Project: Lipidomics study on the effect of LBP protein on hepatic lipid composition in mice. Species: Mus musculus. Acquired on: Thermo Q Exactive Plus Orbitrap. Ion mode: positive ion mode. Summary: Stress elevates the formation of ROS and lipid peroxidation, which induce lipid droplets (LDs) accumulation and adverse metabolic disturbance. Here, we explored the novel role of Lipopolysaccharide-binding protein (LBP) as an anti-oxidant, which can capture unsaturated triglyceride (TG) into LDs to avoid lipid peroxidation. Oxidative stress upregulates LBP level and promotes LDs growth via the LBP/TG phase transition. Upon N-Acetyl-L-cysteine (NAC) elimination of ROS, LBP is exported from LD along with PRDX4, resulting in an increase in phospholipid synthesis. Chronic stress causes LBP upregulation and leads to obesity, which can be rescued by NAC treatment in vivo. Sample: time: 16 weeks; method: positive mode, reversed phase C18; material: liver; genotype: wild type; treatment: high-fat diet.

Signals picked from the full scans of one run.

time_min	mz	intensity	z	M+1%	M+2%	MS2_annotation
9.84	794.570	3.1e6	1	48	-	C43H82NNaO8P+
9.86	742.542	5.7e6	1	52	10
9.86	906.610	3.0e6	1	54	-	PI 38:3, C47H85O13P [M+NH4]+
9.89	834.604	5.6e8	1	53	16	C48H84NO8P [M+H]+
9.89	856.585	5.5e7	1	53	15
9.89	810.604	2.7e7	1	49	14	PC 38:4, C46H84NO8P [M+H]+
9.89	208.648	6.2e6	2	15	-
9.89	872.560	5.4e6	1	55	21
9.89	1668.200	4.2e6	1	107	56
9.89	924.573	4.1e6	1	52	21
9.89	208.654	3.8e6	2	16	-
9.89	208.898	3.2e6	-	-	-
9.91	860.620	6.4e6	1	58	17
9.91	857.087	4.4e6	1	26	-
9.93	724.531	1.2e7	1	47	10
9.93	792.557	3.4e6	1	55	-	PE 40:6, C45H78NO8P [M+H]+
9.98	754.542	4.6e6	1	51	-	PE 37:4, C42H76NO8P [M+H]+
9.98	768.557	3.8e6	1	49	-
10.00	687.499	4.9e6	1	49	11
10.00	682.544	3.2e6	1	47	12	DG 40:8, C43H68O5 [M+NH4]+
10.07	734.573	1.5e8	1	45	11
10.07	756.555	2.1e7	1	45	-
10.07	824.543	3.5e6	1	44	13
10.11	731.610	1.7e7	1	47	12	C41H84N2O6P+
10.11	753.592	3.9e6	1	44	-
10.13	610.187	1.8e7	1	55	39
10.13	798.604	5.3e6	1	49	14	C45H85NO8P+
10.13	850.558	5.2e6	1	53	-
10.13	798.544	5.1e6	1	58	18
10.16	782.570	6.8e7	1	43	13
10.16	1542.150	8.7e6	1	108	54
10.16	1162.862	6.4e6	1	36	-
10.16	783.072	4.9e6	-	-	-
10.16	771.578	4.8e6	2	94	-
10.17	760.588	1.7e9	1	47	13	C42H82NO8P [M+H]+
10.17	1520.168	4.1e7	1	94	43
10.19	1570.183	3.6e7	1	86	51
10.19	1552.136	5.9e6	1	95	60
10.19	1592.165	3.1e6	1	85	-
10.22	792.557	1.3e8	1	51	14	PE 40:6, C45H78NO8P [M+H]+
10.22	814.538	3.3e6	1	83	-
10.22	768.556	3.1e6	-	-	-
10.24	810.604	1.7e9	1	52	15	C46H84NO8P [M+H]+
10.24	1620.199	3.7e7	1	108	49
10.24	202.648	1.9e7	2	14	-
10.24	202.654	1.2e7	-	-	-
10.24	1602.153	1.1e7	1	91	46
10.24	202.898	9.4e6	-	-	-
10.24	202.904	5.6e6	-	-	-
10.24	811.536	3.1e6	-	-	-
10.26	832.586	3.9e7	1	53	-
10.26	836.619	3.3e7	1	56	15
10.26	1596.199	3.7e6	1	89	47
10.28	848.560	4.3e6	1	39	-	C46H84KNO8P+
10.30	900.572	3.0e6	-	-	-
10.32	494.568	1.2e7	1	40	6
10.37	658.544	7.5e6	1	45	11	DG 38:6, C41H68O5 [M+NH4]+
10.37	663.499	6.1e6	-	-	-
10.37	538.522	4.9e6	1	35	-	Cer 34:1;O2, C34H67NO3 [M+H]+
10.37	560.504	4.3e6	1	39	-
10.37	520.511	3.1e6	1	31	-
10.41	876.573	5.1e6	1	53	-
10.43	786.604	1.3e9	1	49	13	C44H85NO8P+
10.43	808.585	6.7e7	1	48	-
10.43	1572.199	2.7e7	1	89	49
10.43	1594.181	8.0e6	1	111	73
10.43	797.592	4.2e6	2	100	-
10.45	663.457	2.7e7	1	50	12
10.45	764.578	1.5e7	1	52	15
10.45	680.483	1.2e7	1	45	12
10.45	750.562	8.5e6	1	61	19
10.45	708.515	8.4e6	1	52	15
10.45	809.087	6.4e6	1	26	-
10.45	824.560	5.8e6	1	53	25	C44H84KNO8P+
10.45	1201.386	4.5e6	2	171	-
10.47	848.619	3.4e6	1	42	-	C49H87NO8P+
10.51	718.542	1.3e7	1	44	11	PE 34:1, C39H76NO8P [M+H]+
10.54	608.528	4.5e6	1	43	8
10.54	1554.153	2.8e6	1	79	51
10.56	790.538	2.3e7	1	51	14
10.56	627.538	4.4e6	1	45	10
10.58	768.557	5.5e8	1	48	13
10.58	1536.105	5.1e7	1	96	49
10.58	794.572	8.3e6	1	44	-	PE 40:5, C45H80NO8P [M+H]+
10.58	1558.086	7.3e6	1	108	48
10.58	774.603	6.4e6	1	46	10
10.58	806.512	2.8e6	1	48	21
10.58	733.625	2.8e6	1	51	-	C41H85N2O6P [M+H]+
10.60	824.620	4.2e6	1	50	15	C47H86NO8P [M+H]+
10.60	796.625	2.9e6	1	52	-
10.65	662.576	4.3e6	1	46	9
10.67	639.499	2.1e7	1	45	11
10.67	634.544	1.5e7	1	42	10
10.67	858.602	7.0e6	1	57	15
10.67	655.473	4.9e6	1	46	14
10.69	836.619	3.3e7	1	54	16
10.73	812.620	2.1e8	1	51	14	C46H87NO8P+
10.73	834.602	3.2e7	1	52	-
10.73	850.576	3.6e6	1	51	21
10.75	745.623	3.4e6	1	42	12
10.77	744.557	6.4e7	1	46	11
10.77	774.604	1.3e7	1	49	13
10.77	766.539	1.0e7	1	44	-
10.77	1456.894	6.3e6	1	83	42
10.77	1478.876	5.1e6	1	84	38
10.77	776.562	4.4e6	1	49	-	C45H79NO7P+
10.80	752.562	3.2e6	1	45	13
10.82	824.620	7.8e6	1	54	15	C47H86NO8P [M+H]+
10.82	720.594	4.6e6	1	50	11	C40H83NO7P+
10.87	746.609	5.0e6	1	45	12
10.91	663.500	1.6e7	1	46	21
10.91	658.545	1.0e7	1	47	23	DG 38:6, C41H68O5 [M+NH4]+
10.91	679.474	4.1e6	1	46	18
10.96	689.515	8.6e6	1	47	12
10.96	684.560	5.9e6	1	47	-	DG 40:7, C43H70O5 [M+NH4]+
11.03	794.573	7.7e6	1	51	15	PE 40:5, C45H80NO8P [M+H]+
11.03	800.620	5.7e6	1	48	15	C45H86NO8P [M+H]+
11.05	838.636	7.8e6	1	52	17
11.05	862.636	3.9e6	1	56	17	PC 42:6, C50H88NO8P [M+H]+
11.07	770.573	8.8e6	1	49	13	PE 38:3, C43H80NO8P [M+H]+
11.09	812.620	4.9e6	1	49	14	PC 38:3, C46H86NO8P [M+H]+
11.14	684.207	1.7e7	1	65	50
11.14	752.563	1.1e7	1	50	12
11.16	782.573	2.9e6	1	50	-
11.26	762.605	2.2e7	1	47	12	C42H85NO8P+
11.26	784.587	3.4e6	1	47	-	C42H84NNaO8P+
11.28	639.499	2.1e7	1	43	10
11.28	655.474	4.4e6	1	40	14
11.30	634.544	1.4e7	1	46	10
11.30	785.657	7.1e6	1	52	14	C45H89N2O6P [M+H]+
11.32	665.515	1.3e7	1	44	12
11.32	660.560	1.3e7	1	48	-	DG 38:5, C41H70O5 [M+NH4]+
11.32	589.483	3.7e6	1	37	7	C35H66O5 [M+Na]+
11.32	584.528	3.0e6	1	34	9	DG 32:1, C35H66O5 [M+NH4]+
11.32	688.591	2.9e6	1	45	12
11.32	681.489	2.8e6	1	44	-
11.35	788.620	1.8e8	1	50	14	C44H86NO8P [M+H]+
11.35	810.602	3.1e7	1	50	14
11.35	759.641	3.0e7	1	49	13	C43H87N2O6P [M+H]+
11.35	781.624	8.0e6	1	45	14	C43H87N2O6P [M+Na]+
11.35	826.575	2.8e6	1	51	23	C44H86KNO8P+
11.39	838.636	1.3e7	1	56	15
11.39	796.587	4.8e6	1	57	18
11.41	811.672	5.2e6	1	55	16	C47H92N2O6P+
11.48	785.657	5.9e6	1	51	12	C45H89N2O6P [M+H]+
11.52	522.600	9.6e6	1	42	8
11.55	615.499	7.5e7	1	41	9
11.55	610.544	5.9e7	1	40	9
11.55	631.473	1.1e7	1	42	12
11.55	313.275	3.9e6	1	22	-
11.55	1208.008	3.4e6	1	88	36
11.55	575.506	3.1e6	1	39	9	C37H68O5 [M+H-H2O]+
11.57	337.275	3.2e6	1	22	-	C21H37O3+
11.59	814.636	1.4e7	1	54	16	C46H88NO8P [M+H]+
11.61	641.515	7.6e7	1	43	11	C39H70O5 [M+Na]+
11.61	636.560	7.2e7	1	44	16	DG 36:3, C39H70O5 [M+NH4]+
11.61	664.591	1.4e7	1	47	12
11.64	657.489	1.2e7	1	43	13
11.64	1260.040	3.0e6	1	83	39
11.68	746.573	6.4e6	1	45	12
11.73	796.589	3.1e6	1	54	14	PE 40:4, C45H82NO8P [M+H]+
11.75	691.531	3.7e6	1	45	11
11.87	799.673	2.9e6	1	50	14	SM 41:2;O2, C46H91N2O6P [M+H]+
11.89	667.531	4.2e6	1	46	11
11.94	773.658	7.7e6	1	51	14	C44H90N2O6P+
12.10	480.517	3.5e6	1	36	6
12.20	758.226	1.2e7	1	74	60
12.40	591.499	6.7e6	1	36	8
12.43	813.688	4.5e7	1	54	15	C47H94N2O6P+
12.43	835.670	1.5e7	1	53	15
12.45	667.530	1.7e7	1	46	10
12.45	662.575	1.6e7	1	45	12	DG 38:4, C41H72O5 [M+NH4]+
12.45	690.607	3.3e6	1	47	11
12.45	683.504	2.9e6	1	48	42
12.45	816.651	2.8e6	1	55	15	PC 38:1, C46H90NO8P [M+H]+
12.47	612.559	5.9e7	1	40	9	DG 34:1, C37H70O5 [M+NH4]+
12.47	617.514	4.7e7	1	41	9	C37H70NaO5+
12.47	633.489	8.0e6	1	41	13
12.47	577.521	6.5e6	1	40	8	C37H69O4+
12.47	1212.039	5.9e6	1	86	34
12.47	313.275	5.8e6	1	19	-	C19H37O3+
12.50	787.672	1.9e8	1	50	13
12.50	809.654	5.7e7	1	50	13
12.50	825.628	2.9e6	1	58	28
12.52	1238.055	4.3e6	1	97	42
12.54	638.575	6.2e7	1	44	13	DG 36:2, C39H72O5 [M+NH4]+
12.54	666.607	1.1e7	1	43	10
12.54	339.291	8.3e6	1	21	2	C21H39O3+
12.54	603.538	4.2e6	1	46	10
12.56	643.530	6.4e7	1	43	10	C39H72O5 [M+Na]+
12.56	659.504	9.7e6	1	45	13
12.56	1264.071	4.5e6	1	85	41
12.70	669.547	3.5e6	1	47	10
12.79	616.568	3.9e6	1	42	9
12.79	594.585	2.8e6	1	42	10
12.88	806.652	5.1e6	1	53	15
12.88	784.671	3.0e6	1	51	15	HexCer 40:1;O2, C46H89NO8 [M+H]+
13.05	801.689	1.7e7	1	52	14
13.05	823.671	4.4e6	1	51	14
13.12	832.245	7.8e6	1	84	71
